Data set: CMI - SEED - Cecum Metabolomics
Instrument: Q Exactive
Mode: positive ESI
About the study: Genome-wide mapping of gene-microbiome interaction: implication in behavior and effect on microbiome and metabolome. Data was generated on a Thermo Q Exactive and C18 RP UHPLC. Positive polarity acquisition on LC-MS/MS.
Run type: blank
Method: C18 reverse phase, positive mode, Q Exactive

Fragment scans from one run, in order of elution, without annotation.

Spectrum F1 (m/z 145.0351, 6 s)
62.9295 2
78.9968 2
84.9597 18
97.0076 9
104.0086 2
121.9664 14
122.0191 100

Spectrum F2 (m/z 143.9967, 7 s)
84.9373 2
84.9597 100
97.0077 10
102.9481 5
102.9702 17
119.9513 2
120.0235 31
120.9804 3
121.9661 5
122.0192 41

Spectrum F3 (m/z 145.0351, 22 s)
72.9373 18
84.9597 16
90.9475 8
97.0076 6
113.9635 19
116.9662 7
121.9661 10
122.0191 100
130.9816 17
131.9738 6

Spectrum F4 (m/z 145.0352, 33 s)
60.9867 2
62.9295 1
78.9971 1
84.9598 17
97.0075 9
102.9701 2
121.9660 11
122.0191 100
145.0350 2

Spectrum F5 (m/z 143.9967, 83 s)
60.9868 2
78.9972 2
84.9598 100
97.0075 16
102.0133 2
102.9701 17
120.0235 50
120.9808 6
121.9661 8
122.0192 57

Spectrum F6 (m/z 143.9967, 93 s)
56.9652 1
78.9971 5
84.9597 100
97.0075 12
102.0129 2
102.9700 14
120.0235 46
120.9804 3
121.9662 6
122.0192 45

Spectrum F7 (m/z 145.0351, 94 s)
62.9294 2
78.9971 1
84.9598 15
97.0019 1
97.0074 9
97.1015 1
102.9704 2
112.0813 1
121.9660 10
122.0191 100

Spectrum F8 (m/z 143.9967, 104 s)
78.9971 2
84.9597 100
97.0076 15
102.0130 3
102.9703 18
120.0235 51
120.9809 3
121.0270 1
121.9658 7
122.0191 58

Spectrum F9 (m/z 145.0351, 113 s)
60.9869 2
62.9294 2
84.9596 16
97.0075 8
102.9701 2
104.0086 2
121.9661 15
122.0191 100
123.0226 2
145.0348 2

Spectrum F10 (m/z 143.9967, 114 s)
60.9869 2
78.9971 6
84.9597 100
97.0076 17
102.0126 6
102.9702 19
120.0234 59
120.9807 3
121.9659 11
122.0191 63

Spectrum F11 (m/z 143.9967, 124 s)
60.9582 3
78.9973 6
84.9597 100
97.0075 20
102.0131 7
102.9700 15
120.0235 63
120.9807 5
121.9660 12
122.0191 70

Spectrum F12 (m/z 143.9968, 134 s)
60.9868 3
78.9973 7
84.9597 100
97.0076 24
102.0130 3
102.9702 13
120.0235 61
120.9809 5
121.9661 12
122.0191 63

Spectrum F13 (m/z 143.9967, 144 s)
78.9972 7
84.9597 100
97.0076 31
102.0129 11
102.9703 19
104.0090 3
120.0235 79
121.0269 6
121.9661 20
122.0191 80

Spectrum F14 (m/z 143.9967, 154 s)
60.9581 3
78.9970 8
84.9597 91
97.0076 28
102.0129 9
102.9700 14
120.0234 86
120.9643 2
121.9661 25
122.0192 100

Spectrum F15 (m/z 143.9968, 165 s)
60.9580 6
78.9972 8
84.9597 89
97.0076 32
102.0129 11
102.9704 14
103.9555 3
120.0235 100
121.9660 31
122.0192 99

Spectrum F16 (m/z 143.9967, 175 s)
60.9581 6
62.9294 6
78.9972 10
84.9597 90
97.0076 30
102.0130 7
102.9700 16
120.0235 95
121.9660 30
122.0191 100

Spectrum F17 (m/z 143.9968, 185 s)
60.9580 6
78.9972 11
84.9597 75
97.0076 24
102.0131 9
102.9699 12
103.9553 4
120.0235 73
121.9661 36
122.0191 100

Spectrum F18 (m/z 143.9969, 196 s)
60.9581 5
62.9294 9
78.9972 6
84.9598 71
97.0076 35
102.0130 6
102.9702 12
120.0236 78
121.9661 30
122.0192 100

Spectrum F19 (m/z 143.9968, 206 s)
60.9581 7
62.9295 7
78.9973 7
79.0181 10
84.9598 72
97.0076 32
102.9703 12
120.0235 70
121.9663 29
122.0192 100

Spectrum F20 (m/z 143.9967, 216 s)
62.9294 7
78.9972 9
79.0179 8
84.9598 68
97.0076 27
102.0131 6
102.9701 10
120.0234 60
121.9660 31
122.0191 100

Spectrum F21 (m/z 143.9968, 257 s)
60.9580 7
62.9295 10
79.0180 15
84.9597 60
97.0075 26
102.9703 10
103.9554 4
120.0234 48
121.9660 56
122.0191 100

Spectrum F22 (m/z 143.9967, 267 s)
62.9294 12
79.0180 19
84.9597 58
88.0232 11
97.0076 18
102.9701 13
103.9555 9
120.0234 52
121.9660 71
122.0191 100

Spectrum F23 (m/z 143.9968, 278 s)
60.9581 8
62.9294 19
79.0180 22
84.9598 49
97.0076 18
102.9702 8
103.9554 12
120.0235 44
121.9660 100
122.0191 88

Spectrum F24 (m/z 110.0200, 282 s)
55.0547 2
67.0546 5
69.0451 4
77.9989 9
87.0040 100
90.9473 3
93.0448 2
96.0093 9

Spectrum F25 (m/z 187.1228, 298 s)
57.9987 3
83.0856 5
88.0216 26
187.1227 100

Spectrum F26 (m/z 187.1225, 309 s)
62.9363 3
64.0971 2
88.0216 17
110.9678 4
187.1227 100

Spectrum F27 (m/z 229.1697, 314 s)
226.9922 6
229.1698 100

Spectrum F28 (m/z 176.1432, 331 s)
134.0963 17
176.1431 100

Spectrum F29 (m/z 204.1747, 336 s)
72.9375 5
113.9635 100
121.0886 2
131.9740 35
134.8748 2
154.9903 10
204.1743 60

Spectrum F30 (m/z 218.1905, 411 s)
148.1121 6
153.9368 14
154.9744 21
176.1440 7
218.1906 100

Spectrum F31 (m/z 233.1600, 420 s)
92.0218 65
105.9287 59
168.9463 73
174.1278 100

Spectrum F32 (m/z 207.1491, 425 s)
84.9597 100
102.9701 13
115.9639 46
125.9863 13
133.9746 12
143.9966 24
148.1119 6
149.0594 3
165.9895 3
207.1493 39

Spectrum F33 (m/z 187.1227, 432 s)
54.9886 1
88.0215 13
89.0025 2
109.8941 2
122.9642 7
140.9645 2
187.1225 100

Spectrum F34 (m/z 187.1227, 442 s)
88.0214 11
122.9643 9
187.1225 100

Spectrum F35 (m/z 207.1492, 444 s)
84.9597 88
102.9701 7
115.9639 100
125.9863 5
133.9746 23
143.9968 19
148.1121 14
149.0600 8
162.1285 6
207.1494 62

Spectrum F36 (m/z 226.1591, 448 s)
84.9360 6
90.9766 35
91.0548 10
117.0463 9
146.8791 6
226.1591 100

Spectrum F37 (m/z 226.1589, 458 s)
58.9406 5
90.9767 60
226.1584 100

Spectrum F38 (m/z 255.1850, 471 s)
51.0487 5
69.1439 6
75.2491 6
255.1857 100

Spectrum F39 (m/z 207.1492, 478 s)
80.9480 4
84.9597 27
115.9640 100
133.9745 26
143.9967 4
148.1119 23
156.9910 4
165.9911 10
184.0016 11
207.1488 59

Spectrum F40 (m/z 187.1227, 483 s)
88.0215 6
122.9640 5
145.9814 1
187.1225 100

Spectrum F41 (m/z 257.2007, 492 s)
52.0382 4
59.9184 4
87.9767 5
173.9886 7
257.2013 100

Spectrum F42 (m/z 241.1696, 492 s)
177.8572 3
241.1696 100

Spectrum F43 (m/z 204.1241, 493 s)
72.9373 8
90.9477 3
112.9666 2
113.9636 100
131.9741 36
134.0960 2
148.1124 4
154.9900 7
162.1277 8

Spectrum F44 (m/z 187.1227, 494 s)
88.0215 5
122.9642 5
146.0958 1
154.9541 1
171.1037 1
172.0985 1
187.1225 100

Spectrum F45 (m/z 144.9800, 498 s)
62.9294 21
103.9554 14
121.9660 100
144.9816 4

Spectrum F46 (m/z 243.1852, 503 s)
184.8884 4
243.1852 100

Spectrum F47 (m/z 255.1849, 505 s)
56.9988 3
66.9519 3
92.9209 3
136.8184 3
207.7814 4
255.1855 100

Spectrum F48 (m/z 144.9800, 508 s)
60.0447 1
62.9294 20
80.9398 2
103.9554 13
121.9660 100
144.9823 5

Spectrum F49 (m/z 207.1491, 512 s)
84.9595 3
108.0806 3
115.9640 100
116.9718 3
133.9744 34
148.1122 20
156.9907 3
165.9912 4
184.0018 3
207.1488 73

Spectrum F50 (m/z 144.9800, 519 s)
60.0448 2
62.9294 18
103.9555 13
120.9647 2
121.9661 100
144.9822 5

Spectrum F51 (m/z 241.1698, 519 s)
225.1384 2
241.1697 100

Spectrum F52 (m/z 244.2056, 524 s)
132.1297 6
244.2077 100

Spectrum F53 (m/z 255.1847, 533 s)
89.0111 2
102.1145 3
173.0783 2
185.1694 2
231.9008 3
255.1853 100

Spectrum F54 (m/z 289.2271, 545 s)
269.3267 7
289.2278 100

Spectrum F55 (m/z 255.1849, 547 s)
85.0747 2
90.8941 2
248.0647 2
255.1855 100

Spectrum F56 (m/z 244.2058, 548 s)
65.0983 5
96.0968 6
174.1268 7
238.8768 8
244.2082 100

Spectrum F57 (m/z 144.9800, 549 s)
60.0448 1
62.9294 21
103.9554 12
120.9648 3
121.9660 100
144.9818 3

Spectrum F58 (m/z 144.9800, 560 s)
62.9294 18
103.9554 12
120.9648 3
121.9660 100
122.9700 1
144.9818 4

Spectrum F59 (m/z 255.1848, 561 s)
51.0495 4
243.9763 6
255.1855 100

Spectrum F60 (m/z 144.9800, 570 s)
62.9294 22
103.9555 13
121.9660 100
144.9820 5
